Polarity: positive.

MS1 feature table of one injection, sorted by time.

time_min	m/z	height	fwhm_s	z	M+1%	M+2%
17.71	665.647	4.8e1	12	-	-	-
17.71	546.486	3.7e1	7	-	-	-
17.71	626.533	3.1e1	4	-	-	-
17.71	528.529	2.4e1	8	-	-	-
17.72	532.459	4.0e1	4	-	-	-
17.72	558.469	3.1e1	7	-	-	-
17.72	515.406	1.5e1	7	-	-	-
17.72	670.602	5.8e1	13	-	-	-
17.72	671.591	5.3e1	5	-	-	-
17.72	708.490	4.8e1	5	-	-	-
17.72	716.675	4.4e1	8	-	-	-
17.72	547.484	4.3e1	3	-	-	-
17.72	539.510	4.1e1	6	-	-	-
17.72	535.490	3.8e1	5	-	-	-
17.72	664.448	1.9e1	3	-	-	-
17.72	410.349	1.6e1	4	-	-	-
17.72	466.422	1.4e1	6	-	-	-
17.73	708.682	5.6e1	3	-	-	-
17.73	496.456	4.2e1	4	-	-	-
17.73	736.673	3.8e1	4	-	-	-
17.73	763.513	3.6e1	4	-	-	-
17.73	484.374	3.4e1	4	-	-	-
17.73	519.442	2.6e1	4	-	-	-
17.73	313.240	2.1e1	6	-	-	-
17.73	102.125	1.3e1	5	-	-	-
17.74	666.662	5.8e1	3	-	-	-
17.74	686.606	5.6e1	4	-	-	-
17.74	627.539	5.0e1	5	-	-	-
17.74	549.498	5.0e1	10	-	-	-
17.74	573.487	4.2e1	4	-	-	-
17.74	526.521	3.7e1	5	-	-	-
17.74	265.960	3.1e1	4	-	-	-
17.74	732.720	3.1e1	8	-	-	-
17.74	438.383	1.6e1	5	-	-	-
17.75	629.552	5.6e1	4	-	-	-
17.75	551.514	5.2e1	6	-	-	-
17.75	536.502	4.6e1	4	-	-	-
17.75	357.258	3.9e1	9	-	-	-
17.75	506.453	2.6e1	4	-	-	-
17.75	406.322	2.5e1	7	-	-	-
17.75	514.528	1.7e1	6	-	-	-
17.75	136.020	1.6e1	4	-	-	-
17.76	614.555	5.4e1	3	-	-	-
17.76	510.488	4.3e1	8	-	-	-
17.76	525.502	4.2e1	7	-	-	-
17.76	764.512	3.4e1	3	-	-	-
17.76	528.400	2.5e1	6	-	-	-
17.76	518.459	2.2e1	4	-	-	-
17.77	563.518	5.6e1	4	-	-	-
17.77	553.529	4.8e1	5	-	-	-
17.77	655.572	4.2e1	5	-	-	-
17.77	683.596	4.2e1	4	-	-	-
17.77	522.483	3.8e1	3	-	-	-
17.77	509.459	2.9e1	3	-	-	-
17.78	657.583	5.2e1	3	-	-	-
17.78	673.621	4.7e1	4	-	-	-
17.78	561.497	4.7e1	6	-	-	-
17.78	702.675	3.8e1	5	-	-	-
17.78	585.498	3.8e1	4	-	-	-
17.78	691.668	3.5e1	4	-	-	-
17.78	728.637	3.5e1	5	-	-	-
17.78	520.461	3.4e1	8	-	-	-
17.78	542.435	3.0e1	4	-	-	-
17.78	558.488	2.9e1	6	-	-	-
17.78	313.231	2.6e1	3	-	-	-
17.78	526.412	2.1e1	5	-	-	-
17.78	679.670	3.5e1	6	-	-	-
17.78	483.434	2.1e1	3	-	-	-
17.79	508.467	2.9e1	5	-	-	-
17.80	706.672	4.8e1	5	-	-	-
17.80	653.640	3.6e1	4	-	-	-
17.83	272.884	5.8e1	4	-	-	-
17.83	121.958	5.0e1	2	-	-	-
17.83	139.922	2.5e1	3	-	-	-
17.83	358.807	5.8e1	4	-	-	-
17.83	360.805	3.2e1	3	-	-	-
17.83	520.712	3.0e1	3	-	-	-
17.84	158.000	5.8e1	5	-	-	-
17.84	240.886	2.9e1	4	-	-	-
17.84	139.465	1.6e1	4	-	-	-
17.85	114.971	4.0e1	3	-	-	-
17.85	459.724	2.5e1	4	-	-	-
17.86	425.759	4.1e1	5	-	-	-
17.86	126.964	3.8e1	3	-	-	-
17.86	130.008	2.8e1	11	-	-	-
17.86	163.988	1.9e1	6	-	-	-
17.88	370.833	5.4e1	6	-	-	-
17.88	396.733	5.0e1	4	-	-	-
17.88	426.756	1.7e1	4	-	-	-
17.88	354.832	5.1e1	3	-	-	-
17.88	212.880	2.7e1	4	-	-	-
17.89	133.929	3.3e1	6	-	-	-
17.90	160.951	3.2e1	2	-	-	-
17.90	217.855	2.6e1	6	-	-	-
17.91	172.958	5.4e1	7	-	-	-
17.91	137.962	2.2e1	5	-	-	-
17.91	422.791	7.8e0	5	-	-	-
17.93	270.886	5.1e1	7	-	-	-
17.93	259.878	4.1e1	4	-	-	-
17.93	301.884	2.7e1	5	-	-	-
17.93	294.860	2.4e1	5	-	-	-
17.94	149.953	5.7e1	10	-	-	-
17.94	420.782	3.0e1	6	-	-	-
17.94	125.962	2.1e1	3	-	-	-
17.94	176.965	1.8e1	4	-	-	-
17.94	102.013	1.8e1	7	-	-	-
17.94	110.961	1.4e1	3	-	-	-
17.94	156.967	5.0e1	10	-	-	-
17.94	109.017	1.9e1	14	-	-	-
17.94	127.966	1.8e1	7	-	-	-
17.94	376.786	1.1e1	2	-	-	-
17.95	201.003	3.2e1	8	-	-	-
17.95	430.713	8.2e0	4	-	-	-
17.96	110.516	3.9e1	7	-	-	-
17.96	140.958	3.0e1	4	-	-	-
17.96	146.970	1.9e1	5	-	-	-
17.97	145.934	4.7e1	6	-	-	-
17.97	110.519	4.0e1	13	-	-	-
17.97	143.960	3.6e1	8	-	-	-
17.97	187.962	1.9e1	4	-	-	-
17.98	512.805	3.8e1	3	-	-	-
17.98	185.918	1.6e1	2	-	-	-
17.99	262.855	3.7e1	6	-	-	-
17.99	117.935	3.3e1	12	-	-	-
17.99	144.980	3.2e1	9	-	-	-
17.99	136.459	1.7e1	11	-	-	-
17.99	257.894	1.0e1	4	-	-	-
17.99	263.866	3.2e1	5	-	-	-
17.99	223.982	1.3e1	4	-	-	-
18.00	112.956	5.4e1	12	-	-	-
18.00	451.778	2.6e1	5	-	-	-
18.01	127.452	1.7e1	12	-	-	-
18.01	125.465	1.4e1	8	-	-	-
18.01	136.456	9.0e0	4	-	-	-
18.02	126.955	2.3e1	6	-	-	-
18.02	206.427	1.3e1	7	-	-	-
18.02	110.958	9.1e0	4	-	-	-
18.03	480.710	3.7e1	4	-	-	-
18.03	108.963	1.1e1	7	-	-	-
18.04	185.910	1.8e1	3	-	-	-
18.04	242.888	1.7e1	4	-	-	-
18.04	195.987	6.3e0	5	-	-	-
18.05	406.785	2.0e1	8	-	-	-
18.05	151.954	1.8e1	3	-	-	-
18.05	129.955	1.6e1	4	-	-	-
18.05	102.012	1.3e1	11	-	-	-
18.05	153.951	1.2e1	2	-	-	-
18.06	131.974	2.0e1	5	-	-	-
18.07	145.928	4.6e1	13	-	-	-
18.07	300.895	1.6e1	8	-	-	-
18.07	247.945	1.4e1	6	-	-	-
18.07	294.854	1.2e1	3	-	-	-
18.08	259.886	3.9e1	4	-	-	-
18.08	131.967	2.6e1	9	-	-	-
18.08	184.980	2.4e1	6	-	-	-
18.08	407.791	7.1e0	5	-	-	-
18.09	480.702	2.7e1	4	-	-	-
18.09	509.704	2.1e1	7	-	-	-
18.09	176.963	1.4e1	3	-	-	-
18.09	268.875	6.8e0	4	-	-	-
18.10	100.509	2.0e1	14	-	-	-
18.10	110.514	2.0e1	3	-	-	-
18.10	206.434	8.1e0	10	-	-	-
18.10	511.698	6.1e0	5	-	-	-
18.10	263.858	4.3e1	4	-	-	-
18.10	193.921	7.5e0	3	-	-	-
18.10	298.877	7.1e0	5	-	-	-
18.11	115.965	4.7e1	12	-	-	-
18.12	275.884	3.3e1	4	-	-	-
18.12	256.884	3.3e1	5	-	-	-
18.12	156.962	2.4e1	5	-	-	-
18.12	138.998	1.0e1	6	-	-	-
18.13	155.990	1.9e1	5	-	-	-
18.13	367.778	8.1e0	2	-	-	-
18.13	335.787	7.1e0	6	-	-	-
18.13	225.885	7.1e0	2	-	-	-
18.14	303.881	3.2e1	6	-	-	-
18.14	481.726	1.0e1	4	-	-	-
18.15	270.885	1.5e1	3	-	-	-
18.16	304.886	3.1e1	14	-	-	-
18.16	112.014	2.0e1	11	-	-	-
18.16	217.856	1.6e1	5	-	-	-
18.17	259.884	3.9e1	13	-	-	-
18.17	361.787	1.8e1	8	-	-	-
18.18	262.861	2.3e1	9	-	-	-
18.18	480.710	2.1e1	10	-	-	-
18.18	218.865	1.3e1	5	-	-	-
18.18	102.093	7.1e0	3	-	-	-
18.19	101.960	8.0e0	6	-	-	-
18.20	256.883	2.6e1	4	-	-	-
18.20	285.885	1.9e1	6	-	-	-
18.20	169.977	1.8e1	4	-	-	-
18.20	420.780	8.0e0	4	-	-	-
18.21	263.862	4.4e1	11	-	-	-
18.21	244.864	3.1e1	15	-	-	-
18.21	114.965	5.6e1	11	-	-	-
18.22	111.016	3.5e1	8	-	-	-
18.23	111.517	7.1e0	3	-	-	-
18.24	408.779	5.8e1	9	-	-	-
18.24	289.880	1.1e1	5	-	-	-
18.24	254.851	1.1e1	4	-	-	-
18.24	110.978	8.1e0	4	-	-	-
18.24	581.634	6.3e0	7	-	-	-
18.25	140.954	1.8e1	8	-	-	-
18.25	406.778	1.1e1	6	-	-	-
18.25	310.837	6.1e0	5	-	-	-
18.26	124.953	6.8e0	6	-	-	-
18.27	112.959	3.2e1	6	-	-	-
18.27	126.967	1.6e1	4	-	-	-
18.27	100.507	1.6e1	10	-	-	-
18.27	158.003	1.6e1	6	-	-	-
18.27	139.023	7.1e0	5	-	-	-
18.27	143.958	5.3e1	15	-	-	-
18.27	247.863	1.9e1	5	-	-	-
18.27	112.017	9.1e0	4	-	-	-
18.28	275.884	2.3e1	4	-	-	-
18.28	135.941	1.1e1	5	-	-	-
18.29	108.958	7.1e0	4	-	-	-
18.31	131.931	1.0e1	7	-	-	-
18.32	276.896	2.2e1	6	-	-	-
18.32	185.988	7.3e0	7	-	-	-
18.32	112.013	1.1e1	4	-	-	-
18.33	143.961	5.0e1	8	-	-	-
18.33	254.898	8.1e0	7	-	-	-
18.34	263.863	3.4e1	10	-	-	-
18.34	145.950	2.4e1	6	-	-	-
18.34	234.938	1.0e1	6	-	-	-
18.35	149.952	1.3e1	2	-	-	-
18.36	131.968	2.2e1	4	-	-	-
18.36	278.876	8.1e0	3	-	-	-
18.36	101.957	8.1e0	5	-	-	-
18.37	235.861	1.3e1	5	-	-	-
18.37	140.995	9.6e0	3	-	-	-
18.37	125.961	9.1e0	3	-	-	-
18.37	147.972	6.7e0	4	-	-	-
18.38	108.957	9.1e0	3	-	-	-
18.39	101.964	1.0e1	5	-	-	-
18.41	135.946	2.3e1	6	-	-	-
18.42	114.964	3.3e1	5	-	-	-
18.42	195.914	1.0e1	3	-	-	-
18.42	242.887	8.1e0	3	-	-	-
18.43	112.963	1.5e1	4	-	-	-
18.43	193.923	1.2e1	3	-	-	-
18.43	102.014	1.1e1	8	-	-	-
18.43	412.753	7.1e0	2	-	-	-
18.43	159.968	3.7e1	4	-	-	-
18.43	156.957	1.2e1	5	-	-	-
18.44	131.926	8.1e0	4	-	-	-
18.45	146.937	1.7e1	3	-	-	-
18.46	111.970	3.3e1	6	-	-	-
18.47	304.882	1.5e1	6	-	-	-
18.48	139.962	4.9e1	18	-	-	-
18.48	159.964	3.3e1	3	-	-	-
18.48	126.968	1.0e1	3	-	-	-
18.48	236.939	7.1e0	6	-	-	-
18.49	149.949	8.8e0	4	-	-	-
18.50	100.932	2.1e1	12	-	-	-
18.50	163.939	1.7e1	5	-	-	-
18.50	151.953	6.1e0	3	-	-	-
18.51	145.930	5.5e1	4	-	-	-
18.51	143.960	4.3e1	13	-	-	-
18.51	114.968	3.0e1	2	-	-	-
18.52	143.957	4.1e1	10	-	-	-
18.52	157.035	7.1e0	2	-	-	-
18.52	124.955	7.1e0	6	-	-	-
18.53	263.859	2.7e1	5	-	-	-
18.53	406.784	1.0e1	3	-	-	-
18.54	275.883	1.0e1	5	-	-	-
18.54	241.883	1.9e1	4	-	-	-
18.55	146.938	3.0e1	10	-	-	-
18.55	125.962	7.4e0	7	-	-	-
18.55	143.038	6.1e0	4	-	-	-
18.56	303.878	1.4e1	3	-	-	-
18.56	235.862	1.1e1	4	-	-	-
18.57	117.935	4.8e1	14	-	-	-
18.58	115.960	1.3e1	3	-	-	-
18.59	130.008	7.1e0	4	-	-	-
18.60	101.971	9.0e0	3	-	-	-
18.61	114.965	1.8e1	5	-	-	-
18.61	184.973	1.5e1	4	-	-	-
18.63	116.942	7.1e0	8	-	-	-
18.64	182.972	2.7e1	3	-	-	-
18.65	145.928	5.1e1	9	-	-	-
18.65	156.969	9.1e0	6	-	-	-
18.68	303.882	1.3e1	4	-	-	-
18.68	126.964	1.0e1	2	-	-	-
18.69	163.940	1.5e1	5	-	-	-
18.69	131.928	1.0e1	5	-	-	-
18.70	117.933	4.2e1	6	-	-	-
18.71	100.930	2.5e1	17	-	-	-
18.71	263.865	2.0e1	3	-	-	-
18.71	157.996	1.0e1	5	-	-	-
18.71	139.023	7.1e0	2	-	-	-
18.72	186.956	3.4e1	8	-	-	-
18.72	408.787	1.8e1	4	-	-	-
18.72	102.090	6.1e0	8	-	-	-
18.74	184.980	1.6e1	2	-	-	-
18.75	158.003	1.1e1	4	-	-	-
18.76	143.959	4.2e1	5	-	-	-
18.76	163.936	1.4e1	5	-	-	-
18.76	159.963	2.1e1	8	-	-	-
18.77	146.936	2.8e1	8	-	-	-
18.77	363.789	1.2e1	4	-	-	-
18.77	111.027	8.1e0	5	-	-	-
18.78	185.977	6.1e0	5	-	-	-
18.79	246.860	2.7e1	3	-	-	-
18.80	258.880	2.6e1	4	-	-	-
18.81	140.952	7.1e0	2	-	-	-
18.82	263.861	2.1e1	6	-	-	-
18.82	102.011	7.1e0	2	-	-	-
18.82	143.958	4.6e1	16	-	-	-
18.82	186.952	2.7e1	7	-	-	-
18.82	100.931	2.5e1	13	-	-	-
18.84	112.955	1.1e1	6	-	-	-
18.86	102.087	1.0e1	3	-	-	-
18.87	116.958	1.1e1	6	-	-	-
18.88	241.883	1.3e1	7	-	-	-
18.88	156.965	9.1e0	4	-	-	-
18.91	146.939	2.9e1	8	-	-	-
18.91	116.949	1.2e1	6	-	-	-
18.92	195.905	1.2e1	5	-	-	-
18.93	128.952	4.4e1	6	-	-	-
18.94	106.991	8.9e0	4	-	-	-
18.95	139.024	7.1e0	3	-	-	-
18.96	145.929	3.9e1	5	-	-	-
18.96	142.960	2.5e1	13	-	-	-
18.97	102.091	9.1e0	6	-	-	-
18.98	100.931	2.0e1	5	-	-	-
18.98	102.008	7.1e0	3	-	-	-
18.99	146.935	2.6e1	4	-	-	-
19.00	235.864	8.1e0	3	-	-	-
19.00	115.963	7.1e0	6	-	-	-
19.01	107.949	2.2e1	14	-	-	-
19.04	246.863	1.9e1	4	-	-	-
19.04	276.892	7.1e0	3	-	-	-
19.05	117.935	4.6e1	23	-	-	-
19.06	146.935	2.7e1	12	-	-	-
19.07	235.871	6.1e0	4	-	-	-
19.09	102.012	7.1e0	5	-	-	-
19.09	186.954	3.2e1	10	-	-	-
19.09	184.983	8.1e0	3	-	-	-
19.11	112.954	9.1e0	4	-	-	-
19.13	117.932	5.2e1	10	-	-	-
19.13	263.859	1.4e1	4	-	-	-
19.14	145.928	4.9e1	22	-	-	-
19.15	143.954	2.5e1	3	-	-	-
19.16	195.908	1.1e1	5	-	-	-
19.19	100.930	2.2e1	11	-	-	-
19.20	182.969	1.6e1	4	-	-	-
19.20	154.966	9.3e0	6	-	-	-
19.20	116.945	9.1e0	6	-	-	-
19.21	246.863	1.5e1	4	-	-	-
19.23	163.939	1.7e1	5	-	-	-
19.24	140.990	8.1e0	7	-	-	-
19.25	263.861	1.2e1	5	-	-	-
19.25	139.968	2.2e1	4	-	-	-
19.25	111.030	7.1e0	2	-	-	-
19.26	117.934	4.5e1	5	-	-	-
19.27	142.959	2.3e1	4	-	-	-
19.27	195.908	1.8e1	3	-	-	-
19.28	114.959	1.0e1	3	-	-	-
19.29	130.967	3.4e1	5	-	-	-
19.29	100.934	2.3e1	11	-	-	-
19.31	143.954	2.9e1	6	-	-	-
19.31	453.769	8.1e0	4	-	-	-
19.31	158.003	7.1e0	3	-	-	-
19.31	275.882	7.1e0	7	-	-	-
19.32	193.915	6.1e0	10	-	-	-
19.34	130.964	3.0e1	12	-	-	-
19.36	163.941	2.0e1	6	-	-	-
19.36	100.929	2.3e1	10	-	-	-
19.37	143.959	2.7e1	4	-	-	-
19.38	106.992	8.7e0	5	-	-	-
19.40	135.943	3.9e1	8	-	-	-
19.41	146.935	2.0e1	7	-	-	-
19.42	143.955	3.5e1	5	-	-	-
19.42	116.947	1.1e1	4	-	-	-
19.45	102.089	8.1e0	5	-	-	-
